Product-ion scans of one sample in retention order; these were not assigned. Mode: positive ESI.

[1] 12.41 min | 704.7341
productMz = [579.251, 578.252, 577.281, 495.189, 478.218, 477.277, 368.225, 352.226, 351.127, 350.161, 268.170, 250.136, 232.113, 210.115]
rel = [395, 2256, 10000, 212, 446, 2268, 1268, 257, 1366, 9414, 257, 437, 1832, 220]

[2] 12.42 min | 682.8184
productMz = [654.303, 556.310, 555.272, 473.158, 456.281, 455.241, 328.220, 229.106, 228.127, 211.144, 210.121, 200.169]
rel = [653, 1265, 3723, 289, 302, 1310, 508, 358, 3860, 1714, 10000, 820]

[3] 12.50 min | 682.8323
productMz = [654.394, 557.280, 556.335, 555.323, 456.221, 455.221, 328.091, 327.297, 326.336, 308.352, 228.126, 211.169, 210.154, 200.084]
rel = [911, 475, 891, 4263, 511, 2102, 735, 1868, 7383, 1083, 3899, 1350, 10000, 659]

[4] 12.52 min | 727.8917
productMz = [684.295, 683.304, 682.371, 556.350, 555.291, 455.285, 228.135, 211.101, 210.127]
rel = [618, 2314, 10000, 336, 357, 537, 605, 309, 2092]

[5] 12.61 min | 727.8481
productMz = [684.250, 683.342, 682.359, 654.439, 555.300, 473.165, 456.292, 455.234, 435.323, 228.142, 211.135, 210.142]
rel = [236, 2893, 10000, 314, 690, 249, 222, 570, 392, 925, 373, 2078]

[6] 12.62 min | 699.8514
productMz = [683.351, 682.412]
rel = [3625, 10000]

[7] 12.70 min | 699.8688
productMz = [683.343, 682.400, 654.298, 210.165]
rel = [4163, 10000, 461, 219]

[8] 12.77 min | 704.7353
productMz = [591.274, 579.252, 578.256, 577.258, 495.232, 478.237, 477.231, 368.182, 364.177, 352.117, 351.200, 350.170, 250.136, 232.147]
rel = [269, 378, 3176, 9258, 289, 592, 2407, 1241, 318, 271, 1948, 10000, 342, 1559]

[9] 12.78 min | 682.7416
productMz = [654.311, 556.246, 555.292, 554.638, 473.256, 456.259, 455.284, 328.196, 326.305, 229.177, 228.129, 211.157, 210.164, 200.152]
rel = [970, 909, 3132, 273, 361, 732, 2405, 522, 768, 550, 3552, 1741, 10000, 524]

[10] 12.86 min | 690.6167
productMz = [682.356, 578.272, 577.291, 564.299, 563.267, 477.260, 463.234, 368.163, 354.148, 351.158, 350.162, 337.228, 336.141, 232.111]
rel = [2881, 1340, 5674, 2229, 9131, 883, 3433, 1508, 876, 1168, 10000, 904, 3755, 952]

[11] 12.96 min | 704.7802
productMz = [591.281, 579.266, 578.293, 577.258, 478.244, 477.232, 368.167, 352.180, 351.165, 350.175, 250.112, 232.123, 210.121]
rel = [236, 231, 2314, 10000, 319, 2739, 1006, 251, 1869, 8975, 369, 1461, 263]

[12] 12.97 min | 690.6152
productMz = [682.364, 644.419, 578.217, 577.277, 564.242, 563.279, 477.221, 463.222, 368.190, 351.166, 350.172, 337.183, 336.165, 232.118]
rel = [1305, 894, 757, 5220, 1528, 9048, 918, 2632, 955, 1493, 10000, 920, 5356, 1543]

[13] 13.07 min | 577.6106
productMz = [492.258, 464.247, 463.250, 417.295, 365.189, 364.168, 350.217, 349.190, 321.213, 303.173, 251.102, 233.146, 232.117, 210.114]
rel = [377, 2566, 10000, 234, 1805, 739, 853, 4534, 741, 454, 809, 526, 2979, 909]

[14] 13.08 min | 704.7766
productMz = [591.271, 579.296, 578.253, 577.273, 495.241, 478.246, 477.249, 368.125, 364.153, 352.189, 351.179, 350.160, 250.075, 232.104]
rel = [335, 681, 1836, 10000, 340, 412, 2693, 954, 203, 271, 1835, 9727, 358, 1772]

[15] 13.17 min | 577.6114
productMz = [464.258, 463.246, 417.184, 378.128, 365.210, 364.188, 350.143, 349.165, 321.183, 251.057, 233.061, 232.116, 210.156, 182.127]
rel = [3003, 10000, 350, 384, 1368, 574, 882, 4143, 967, 691, 384, 2729, 1028, 368]

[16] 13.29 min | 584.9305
productMz = [566.514, 327.329, 326.312, 309.304, 308.340]
rel = [366, 1990, 10000, 945, 3447]

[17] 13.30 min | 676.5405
productMz = [564.256, 563.276, 549.245, 464.306, 463.250, 449.219, 428.303, 427.303, 368.210, 354.123, 350.175, 337.118, 336.145, 218.129]
rel = [2142, 9971, 4514, 1166, 3503, 1198, 2260, 9185, 908, 1126, 4587, 1531, 10000, 1088]

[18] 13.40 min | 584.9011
productMz = [568.473, 567.428, 566.440, 565.385, 327.356, 326.327, 309.336, 308.328]
rel = [583, 200, 620, 257, 1575, 10000, 705, 2197]

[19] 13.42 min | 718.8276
productMz = [593.236, 592.286, 591.283, 492.261, 491.227, 477.314, 382.245, 368.175, 365.219, 364.184, 351.241, 350.179, 246.103, 232.139]
rel = [383, 2625, 10000, 566, 1691, 753, 587, 504, 1731, 7964, 536, 3528, 665, 997]

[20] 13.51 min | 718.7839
productMz = [701.447, 700.381, 699.404, 593.279, 592.265, 591.280, 491.261, 477.258, 365.172, 364.176, 351.140, 350.166, 246.148, 232.075]
rel = [798, 1262, 2240, 516, 3049, 10000, 1589, 1157, 1893, 8223, 556, 3843, 941, 1148]

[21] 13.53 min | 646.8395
productMz = [630.443, 629.497, 629.338, 628.467, 627.410, 604.293, 603.286, 601.350, 557.274, 528.393, 527.350, 381.361, 380.402, 350.216]
rel = [1523, 1026, 5840, 10000, 776, 807, 3809, 919, 1093, 3628, 9800, 810, 1907, 2168]

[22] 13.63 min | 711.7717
productMz = [694.391, 693.394, 682.387, 676.396, 675.383, 653.295, 585.410, 385.231, 383.262, 367.271, 327.172, 325.201, 297.164, 253.061]
rel = [3398, 10000, 849, 1210, 1705, 1025, 854, 1090, 878, 1309, 1366, 851, 806, 909]

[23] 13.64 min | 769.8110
productMz = [722.398, 721.398, 635.294, 634.336, 499.284, 498.224, 483.236, 481.215, 469.194, 443.209, 440.211, 439.232, 425.203, 283.117]
rel = [2148, 6460, 2494, 10000, 6064, 2488, 3423, 2455, 4849, 4109, 3552, 8149, 3694, 1688]

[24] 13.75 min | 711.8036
productMz = [694.381, 693.375, 682.450, 681.461, 675.335, 668.330, 665.463, 653.455, 648.401, 367.241, 327.259, 325.209, 309.212, 210.115]
rel = [4314, 10000, 1855, 1348, 1534, 7119, 2095, 1321, 2329, 1940, 1260, 1575, 1378, 2588]

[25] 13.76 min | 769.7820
productMz = [751.438, 750.455, 749.483, 731.408, 721.477, 634.312, 439.226, 425.262, 401.239, 383.241, 368.246, 367.254, 365.257, 349.280]
rel = [1595, 3362, 7729, 1101, 1348, 1631, 1505, 1295, 1697, 2213, 2473, 10000, 2979, 1401]

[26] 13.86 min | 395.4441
productMz = [378.268, 377.281, 376.377, 337.293, 325.221, 312.193, 311.211, 307.199, 294.201, 293.198, 271.157, 270.209, 269.215, 251.119]
rel = [2656, 8159, 1398, 1343, 1322, 2061, 10000, 2122, 1172, 3459, 1115, 1118, 2830, 1483]

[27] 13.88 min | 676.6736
productMz = [564.267, 563.242, 550.301, 549.245, 463.231, 449.258, 427.304, 354.164, 351.164, 350.178, 337.177, 336.145, 232.129, 218.106]
rel = [2125, 10000, 803, 4048, 2786, 1248, 1055, 696, 883, 5547, 1589, 9160, 810, 953]

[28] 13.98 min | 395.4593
productMz = [386.181, 385.152, 378.338, 377.293, 376.266, 325.204, 312.223, 311.209, 307.227, 293.201, 271.118, 269.163, 251.125, 227.177]
rel = [1349, 2042, 3904, 10000, 3010, 2227, 1989, 8472, 2108, 3228, 1680, 4519, 2264, 1348]

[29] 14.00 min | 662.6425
productMz = [645.442, 644.432, 551.279, 550.262, 549.256, 450.225, 449.231, 354.169, 338.234, 337.182, 336.172, 236.157, 219.158, 218.119]
rel = [452, 919, 578, 2462, 10000, 737, 3838, 937, 276, 1874, 8647, 384, 281, 1410]

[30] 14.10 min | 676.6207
productMz = [564.252, 563.254, 550.235, 549.261, 463.248, 449.257, 427.300, 368.162, 354.171, 351.154, 350.186, 337.168, 336.164, 218.114]
rel = [2678, 10000, 1301, 4480, 2408, 1511, 2018, 640, 872, 667, 3921, 1666, 7642, 1186]

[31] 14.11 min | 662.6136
productMz = [645.392, 551.273, 550.284, 549.274, 450.246, 449.261, 385.204, 367.194, 354.172, 338.198, 337.175, 336.129, 236.139, 218.086]
rel = [1194, 544, 3176, 9771, 570, 4104, 328, 321, 1206, 406, 1406, 10000, 424, 1787]

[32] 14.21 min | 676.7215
productMz = [564.253, 563.276, 550.314, 549.242, 463.238, 449.243, 428.285, 427.292, 354.162, 351.177, 350.184, 337.129, 336.153, 218.132]
rel = [2620, 10000, 1191, 4556, 2664, 1144, 938, 4573, 1151, 1036, 4622, 1561, 8257, 1005]

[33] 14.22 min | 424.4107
productMz = [408.407, 407.364, 406.372, 396.423, 388.386, 378.394, 360.384, 352.427, 351.381, 350.364, 338.315, 296.358, 128.106]
rel = [284, 2930, 10000, 715, 324, 327, 441, 232, 472, 1399, 218, 878, 278]

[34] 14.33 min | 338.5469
productMz = [322.271, 321.275, 304.319, 303.290, 240.170, 233.229, 212.201, 191.097, 177.183, 163.157, 149.135, 137.133, 135.117, 111.140]
rel = [1877, 8984, 1621, 10000, 599, 887, 765, 699, 969, 1182, 1144, 800, 1110, 716]

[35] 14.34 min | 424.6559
productMz = [408.266, 407.356, 406.333, 396.371, 388.340, 378.343, 360.346, 352.333, 351.342, 350.357, 338.369, 297.309, 296.366, 154.074]
rel = [510, 3582, 10000, 676, 316, 266, 395, 227, 698, 1577, 367, 228, 951, 333]

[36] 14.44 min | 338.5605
productMz = [322.325, 321.270, 304.308, 303.267, 282.327, 254.219, 219.196, 177.162, 163.137, 151.169, 149.149, 135.130, 121.114, 109.138]
rel = [2279, 10000, 1844, 9985, 795, 620, 630, 644, 640, 623, 1162, 1035, 720, 782]

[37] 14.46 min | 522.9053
productMz = [515.228, 506.298, 505.505, 504.299, 503.373, 475.192, 465.370, 463.305, 299.309, 298.360, 297.321, 296.326, 271.292, 270.274]
rel = [862, 1704, 1322, 1168, 1071, 1063, 1477, 1035, 1143, 10000, 1102, 7310, 2183, 6958]

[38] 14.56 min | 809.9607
productMz = [791.428, 763.538, 762.428, 761.462, 501.279, 500.257, 499.274, 451.223, 444.211, 443.237, 426.240, 425.235, 409.186, 395.207]
rel = [325, 974, 4480, 7314, 443, 3018, 10000, 362, 889, 4958, 422, 1254, 496, 303]

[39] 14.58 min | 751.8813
productMz = [734.429, 733.419, 721.450, 715.387, 385.234, 368.283, 367.206, 365.177, 355.220, 349.145, 293.158, 291.130, 259.130, 249.138]
rel = [4922, 10000, 1499, 1311, 1367, 2452, 9746, 3330, 1259, 1564, 1838, 1492, 1450, 1122]

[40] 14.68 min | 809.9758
productMz = [763.371, 762.446, 761.495, 501.188, 500.294, 499.242, 483.320, 451.332, 444.269, 443.268, 426.236, 425.229, 409.229, 395.221]
rel = [633, 3743, 7915, 465, 2737, 10000, 274, 423, 1737, 5825, 379, 2184, 262, 256]

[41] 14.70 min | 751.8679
productMz = [745.803, 735.482, 734.459, 733.447, 721.555, 715.387, 385.204, 369.224, 368.211, 367.250, 365.233, 351.226, 349.271, 293.194]
rel = [1006, 664, 3577, 8042, 1194, 1771, 1024, 1328, 2382, 10000, 2198, 842, 1881, 901]

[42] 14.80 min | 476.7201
productMz = [459.381, 458.408, 457.330, 442.366, 441.372, 297.306, 296.335, 295.255, 294.307, 282.260, 206.047, 189.048, 180.111, 165.070]
rel = [2852, 10000, 642, 2705, 7412, 626, 3269, 684, 1603, 1761, 534, 1992, 3076, 3188]

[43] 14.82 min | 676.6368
productMz = [564.279, 563.282, 550.200, 549.258, 463.227, 449.212, 354.178, 351.167, 350.189, 337.167, 336.143, 236.042, 232.159, 218.077]
rel = [2791, 10000, 1077, 4915, 3005, 1652, 817, 879, 5088, 2174, 8652, 605, 1160, 967]

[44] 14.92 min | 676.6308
productMz = [657.487, 564.228, 563.263, 550.252, 549.255, 463.236, 449.239, 354.194, 351.167, 350.171, 337.138, 336.158, 232.085, 218.090]
rel = [501, 2693, 10000, 1231, 4060, 2612, 1126, 610, 1212, 4355, 970, 9048, 849, 1125]

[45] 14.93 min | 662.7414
productMz = [551.233, 550.210, 549.253, 467.258, 450.246, 449.209, 354.141, 338.105, 337.158, 336.159, 236.083, 218.098]
rel = [588, 2306, 9521, 249, 806, 3411, 893, 413, 2410, 10000, 517, 1447]

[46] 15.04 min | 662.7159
productMz = [646.542, 551.256, 550.240, 549.258, 489.355, 467.191, 450.235, 449.222, 354.144, 338.191, 337.112, 336.141, 236.087, 218.118]
rel = [258, 861, 2240, 10000, 225, 273, 715, 3318, 876, 339, 1572, 7871, 207, 1012]

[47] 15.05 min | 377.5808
productMz = [293.154, 253.146, 251.101, 225.128, 211.165, 197.101, 185.162, 172.065, 171.112, 160.067, 159.104, 157.052, 143.165, 142.098]
rel = [1940, 3865, 3606, 1429, 2216, 5132, 1821, 1296, 10000, 1848, 9194, 5020, 1340, 1832]

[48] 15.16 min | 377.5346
productMz = [307.217, 294.212, 293.196, 253.194, 252.166, 251.168, 250.167, 249.137, 211.176, 209.116, 197.094, 171.152, 159.144, 157.127]
rel = [3193, 1934, 10000, 3606, 1982, 8340, 1539, 1967, 1328, 1432, 2148, 2705, 1942, 1810]

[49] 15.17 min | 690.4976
productMz = [578.288, 577.290, 564.280, 563.245, 477.241, 464.285, 463.276, 368.162, 354.154, 351.200, 350.163, 337.145, 336.167, 232.165]
rel = [1069, 6221, 2073, 9419, 1307, 705, 2803, 995, 724, 1918, 10000, 777, 5078, 1936]

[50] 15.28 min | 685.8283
productMz = [669.363, 668.365, 667.190, 658.824, 646.398, 642.342, 641.318, 640.308, 639.869, 445.897, 427.244, 313.710, 214.033, 196.006]
rel = [363, 1342, 713, 623, 424, 795, 3591, 10000, 1092, 488, 546, 345, 409, 1793]

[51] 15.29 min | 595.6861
productMz = [577.370, 576.360, 314.185, 313.184, 312.264, 271.106, 255.123, 213.136]
rel = [265, 328, 994, 10000, 255, 1532, 2488, 213]

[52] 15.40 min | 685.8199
productMz = [675.397, 669.336, 668.488, 668.307, 651.341, 642.405, 641.293, 640.338, 639.452, 571.272, 531.304, 515.258, 427.167, 196.177]
rel = [622, 1677, 1076, 1167, 578, 1176, 2896, 10000, 829, 518, 436, 2064, 858, 936]

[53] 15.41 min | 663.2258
productMz = [608.330, 607.301, 552.265, 551.277, 550.335, 549.307, 496.267, 495.277, 489.415, 450.248, 449.253, 337.153, 336.172, 218.107]
rel = [2776, 10000, 3643, 9385, 1791, 6235, 2534, 3401, 545, 532, 1837, 950, 5386, 750]

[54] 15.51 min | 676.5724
productMz = [565.211, 564.257, 563.246, 550.270, 549.271, 463.239, 449.192, 354.134, 351.145, 350.145, 337.140, 336.161, 232.120, 218.086]
rel = [651, 2502, 10000, 963, 5059, 4287, 1549, 730, 1372, 5054, 1992, 9233, 651, 1035]

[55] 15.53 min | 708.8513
productMz = [706.373, 705.336, 704.413, 689.397, 664.353, 663.376, 660.491, 659.488, 608.367, 607.322, 552.353, 551.248, 426.218, 425.277]
rel = [341, 856, 3220, 317, 3894, 10000, 2043, 4028, 1400, 2998, 307, 291, 605, 2722]

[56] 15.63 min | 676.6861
productMz = [565.296, 564.292, 563.256, 550.297, 549.291, 463.250, 449.250, 354.157, 351.199, 350.176, 337.124, 336.156, 232.178, 218.102]
rel = [478, 2173, 10000, 834, 3977, 2308, 1437, 1066, 1136, 3772, 1609, 8120, 983, 1145]

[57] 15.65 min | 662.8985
productMz = [607.344, 552.282, 551.247, 550.237, 549.269, 496.241, 495.238, 450.209, 449.218, 354.138, 337.153, 336.147, 236.048, 218.118]
rel = [853, 398, 1866, 2798, 10000, 362, 707, 746, 3103, 1005, 1957, 7954, 357, 863]

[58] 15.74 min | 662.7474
productMz = [607.271, 551.228, 550.244, 549.253, 495.211, 450.277, 449.215, 354.166, 338.174, 337.155, 336.155, 236.146, 219.056, 218.101]
rel = [615, 1068, 1824, 10000, 429, 742, 3311, 844, 513, 1819, 7427, 399, 324, 927]

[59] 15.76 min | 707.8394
productMz = [705.357, 664.413, 663.354, 660.433, 659.384, 640.410, 639.400, 608.308, 607.332, 579.341, 551.337, 426.260, 425.249, 350.191]
rel = [1422, 880, 10000, 1183, 2472, 788, 2390, 1750, 7271, 1075, 864, 764, 2600, 757]

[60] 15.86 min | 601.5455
productMz = [599.429, 584.423, 582.508, 545.376, 543.446, 492.384, 460.303, 459.331, 351.260, 350.305, 349.200, 348.280, 338.316, 283.169]
rel = [2085, 1951, 1223, 687, 671, 719, 905, 1328, 843, 2474, 10000, 1243, 637, 1061]

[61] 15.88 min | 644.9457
productMz = [629.304, 627.469, 626.402, 617.462, 608.482, 603.244, 599.342, 598.390, 380.352, 353.315, 352.288, 338.266, 337.199, 296.296]
rel = [5679, 2283, 5542, 1862, 2886, 3005, 1770, 1432, 2861, 1722, 6616, 1401, 10000, 1852]

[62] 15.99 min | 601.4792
productMz = [599.361, 585.422, 584.458, 583.507, 582.403, 507.287, 459.273, 350.234, 349.196, 348.308, 339.288, 283.131, 250.184, 210.117]
rel = [5625, 1782, 2393, 2404, 3242, 1700, 2201, 9229, 10000, 4207, 1592, 3379, 1970, 5488]

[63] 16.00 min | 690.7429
productMz = [670.386, 578.272, 577.280, 564.278, 563.267, 477.277, 463.246, 368.203, 354.165, 351.159, 350.182, 337.147, 336.160, 232.113]
rel = [1495, 1519, 5869, 2197, 9014, 1477, 2544, 1132, 774, 1910, 10000, 696, 4319, 1692]

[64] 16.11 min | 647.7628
productMz = [630.404, 629.433, 620.519, 619.413, 611.415, 603.295, 601.482, 463.275, 368.308, 367.261, 349.239, 331.191, 259.097, 241.227]
rel = [5332, 10000, 614, 751, 1689, 1582, 731, 719, 1146, 6152, 1646, 954, 886, 901]

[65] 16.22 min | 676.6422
productMz = [564.260, 563.270, 550.310, 549.250, 464.258, 463.248, 449.225, 354.158, 351.168, 350.159, 337.161, 336.132, 232.132, 218.123]
rel = [2468, 10000, 892, 3970, 723, 3232, 1420, 840, 1477, 5410, 1181, 9878, 1113, 1068]

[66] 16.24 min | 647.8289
productMz = [630.374, 629.349, 619.275, 604.242, 603.274, 585.270, 557.329, 535.203, 435.186, 385.223, 368.277, 367.238, 336.140, 322.159]
rel = [3447, 10000, 1716, 2144, 4941, 1106, 1439, 1376, 878, 842, 1089, 4236, 1733, 952]

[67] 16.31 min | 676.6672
productMz = [565.261, 564.252, 563.231, 550.216, 549.280, 463.238, 449.201, 354.147, 351.162, 350.174, 337.148, 336.169, 232.137, 218.116]
rel = [633, 2644, 9297, 842, 4939, 2651, 1478, 966, 903, 5122, 1713, 10000, 859, 1039]

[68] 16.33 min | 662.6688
productMz = [551.199, 550.256, 549.252, 467.197, 451.157, 450.243, 449.235, 354.198, 337.148, 336.147, 236.145, 218.120, 196.092]
rel = [615, 2281, 10000, 213, 350, 732, 2288, 556, 1600, 8394, 380, 1501, 244]

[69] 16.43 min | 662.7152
productMz = [607.316, 551.256, 550.217, 549.253, 495.323, 450.257, 449.244, 355.212, 354.106, 338.150, 337.138, 336.157, 236.145, 218.128]
rel = [205, 497, 2357, 10000, 211, 868, 3467, 201, 1004, 275, 1510, 8184, 449, 1488]

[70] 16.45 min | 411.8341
productMz = [395.326, 394.330, 382.407, 380.316, 352.333, 338.313, 308.247, 289.058, 284.182, 283.161, 191.100, 190.045, 162.075, 134.105]
rel = [740, 3376, 1426, 959, 1202, 1183, 1373, 3804, 2554, 10000, 648, 8423, 3081, 1000]

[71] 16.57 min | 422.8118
productMz = [406.309, 377.104, 351.252, 350.286, 338.234, 337.243, 336.258, 322.316, 296.252, 210.023, 195.105, 148.096, 135.106, 134.118]
rel = [356, 341, 837, 1072, 984, 3701, 10000, 659, 1013, 374, 472, 1506, 464, 4705]

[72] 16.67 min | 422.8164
productMz = [380.417, 351.322, 350.290, 338.261, 337.223, 336.241, 323.197, 322.256, 296.267, 148.077, 135.110, 134.112]
rel = [295, 656, 1050, 649, 3965, 10000, 423, 908, 457, 912, 234, 2457]

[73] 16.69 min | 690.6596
productMz = [578.295, 577.236, 564.268, 563.252, 477.267, 464.207, 463.230, 368.191, 351.163, 350.171, 337.138, 336.141, 232.115, 218.068]
rel = [1357, 5874, 2253, 9604, 1412, 668, 2407, 1241, 1964, 10000, 1033, 4717, 1344, 734]

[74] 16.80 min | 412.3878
productMz = [395.399, 394.358, 366.353, 364.397, 354.331, 348.375, 324.280, 309.360, 308.326, 296.335, 283.166, 280.234, 190.042, 126.130]
rel = [751, 898, 1925, 1637, 1626, 854, 850, 2333, 10000, 1541, 2258, 2625, 1183, 1041]

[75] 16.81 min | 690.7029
productMz = [578.285, 577.255, 564.256, 563.264, 477.241, 464.225, 463.252, 368.163, 351.128, 350.174, 337.170, 336.178, 232.146, 218.152]
rel = [1438, 5464, 2678, 9736, 1054, 761, 2783, 1173, 2081, 10000, 978, 4277, 1323, 1033]

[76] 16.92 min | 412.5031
productMz = [395.323, 394.301, 366.340, 364.299, 354.383, 324.236, 309.312, 308.326, 296.289, 284.125, 283.135, 280.235, 190.082, 126.106]
rel = [1871, 1472, 1082, 1912, 1293, 940, 1729, 10000, 1971, 1066, 1428, 2969, 1114, 1279]

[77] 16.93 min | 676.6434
productMz = [564.281, 563.259, 550.261, 549.252, 463.280, 449.245, 368.202, 354.164, 351.170, 350.158, 337.142, 336.157, 232.137, 218.107]
rel = [2334, 10000, 1144, 3940, 2512, 1279, 723, 699, 1009, 4749, 1282, 8789, 687, 928]

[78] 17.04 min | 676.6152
productMz = [656.455, 564.229, 563.270, 550.237, 549.267, 463.229, 449.248, 368.198, 351.142, 350.196, 337.196, 336.162, 232.112, 218.111]
rel = [1343, 1853, 10000, 1143, 4153, 2478, 1749, 819, 919, 4814, 1536, 8799, 801, 1298]

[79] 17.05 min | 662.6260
productMz = [551.244, 550.264, 549.254, 450.264, 449.201, 354.155, 338.136, 337.149, 336.157, 236.075, 218.102]
rel = [716, 1848, 9219, 722, 2815, 959, 291, 1738, 10000, 384, 1170]

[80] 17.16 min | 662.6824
productMz = [551.287, 550.232, 549.268, 467.296, 451.211, 450.179, 449.224, 354.150, 338.170, 337.147, 336.149, 236.105, 218.118, 196.044]
rel = [570, 2629, 10000, 342, 238, 763, 3286, 1140, 385, 2406, 9443, 425, 1649, 325]

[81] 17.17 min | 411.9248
productMz = [395.364, 394.341, 309.302, 308.322, 296.262, 289.098, 288.805, 285.111, 284.135, 283.162, 191.100, 190.051, 162.083, 134.063]
rel = [723, 2247, 494, 847, 505, 2566, 1082, 646, 1716, 10000, 1138, 7432, 2512, 836]

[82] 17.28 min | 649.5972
productMz = [632.398, 631.439, 613.498, 535.180, 385.294, 368.278, 367.226, 350.255, 349.235, 331.256, 267.161, 257.105, 241.160, 225.135]
rel = [2935, 6440, 712, 610, 1448, 2347, 10000, 1196, 2590, 1217, 843, 721, 780, 587]

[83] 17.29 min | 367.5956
productMz = [350.223, 349.209, 339.196, 321.220, 307.196, 293.172, 283.151, 259.174, 257.142, 253.168, 241.174, 229.199, 201.120, 199.181]
rel = [2708, 10000, 1193, 1707, 2688, 2113, 1221, 3384, 2368, 1240, 2666, 1213, 1575, 1239]

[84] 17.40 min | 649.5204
productMz = [632.424, 631.396, 630.296, 629.282, 604.298, 603.260, 585.264, 557.397, 535.272, 385.249, 368.216, 367.239, 349.224, 336.160]
rel = [4199, 8999, 3892, 6655, 3801, 8672, 2061, 2705, 2400, 2205, 2493, 10000, 2485, 1804]

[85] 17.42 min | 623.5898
productMz = [606.414, 605.440, 576.489, 569.227, 385.219, 368.220, 367.227, 349.267, 331.231, 307.185, 293.182, 259.137, 253.147, 241.152]
rel = [1836, 5415, 816, 2173, 1581, 1671, 10000, 2798, 1260, 738, 1154, 698, 681, 714]

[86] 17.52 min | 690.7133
productMz = [578.332, 577.316, 564.280, 563.273, 477.284, 463.246, 368.183, 354.150, 351.171, 350.152, 337.216, 336.164, 232.124, 218.110]
rel = [1725, 5640, 2323, 9272, 1074, 3352, 1818, 1007, 1906, 10000, 1274, 4915, 1860, 859]

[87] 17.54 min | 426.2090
productMz = [408.291, 382.357, 381.396, 380.365, 378.463, 354.226, 339.321, 338.316, 336.333, 324.401, 309.301, 308.320, 296.334, 280.292]
rel = [871, 764, 2949, 10000, 1300, 588, 881, 6055, 662, 544, 570, 3220, 1130, 1014]

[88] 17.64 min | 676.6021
productMz = [565.290, 564.268, 563.260, 550.229, 549.230, 463.252, 449.227, 354.161, 351.219, 350.177, 337.167, 336.156, 232.079, 218.170]
rel = [707, 2275, 10000, 833, 4229, 2676, 1287, 716, 1093, 4861, 2115, 7490, 957, 1120]

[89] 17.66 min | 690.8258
productMz = [643.402, 578.283, 577.289, 564.266, 563.265, 477.233, 464.240, 463.212, 368.160, 351.161, 350.169, 337.123, 336.165, 232.161]
rel = [1310, 1632, 5464, 1808, 10000, 1232, 944, 2362, 789, 1658, 9946, 1088, 4121, 1697]

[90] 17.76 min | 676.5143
productMz = [657.387, 631.316, 564.250, 563.257, 550.265, 549.260, 463.240, 449.185, 351.168, 350.173, 337.102, 336.144, 232.076, 218.085]
rel = [1115, 871, 2559, 9551, 1059, 4463, 2896, 1433, 910, 4087, 1935, 10000, 858, 1373]

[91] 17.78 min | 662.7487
productMz = [607.322, 552.266, 551.283, 550.239, 549.238, 495.223, 451.223, 450.195, 449.236, 354.173, 337.128, 336.162, 236.104, 218.106]
rel = [823, 515, 1425, 2220, 10000, 983, 308, 790, 2874, 934, 1479, 9126, 606, 1311]

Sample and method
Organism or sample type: Fungi
Acquired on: amaZon X
Preparation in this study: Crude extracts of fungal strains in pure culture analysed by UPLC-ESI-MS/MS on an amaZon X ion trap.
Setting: root endosphere isolate
Method: UPLC-ESI-MS/MS, amaZon X
Material: crude extract of pure fungal culture
Title: Metabolomics-based chemotaxonomy of root endophytic fungi - UPLC-ESI-MS/MS dataset
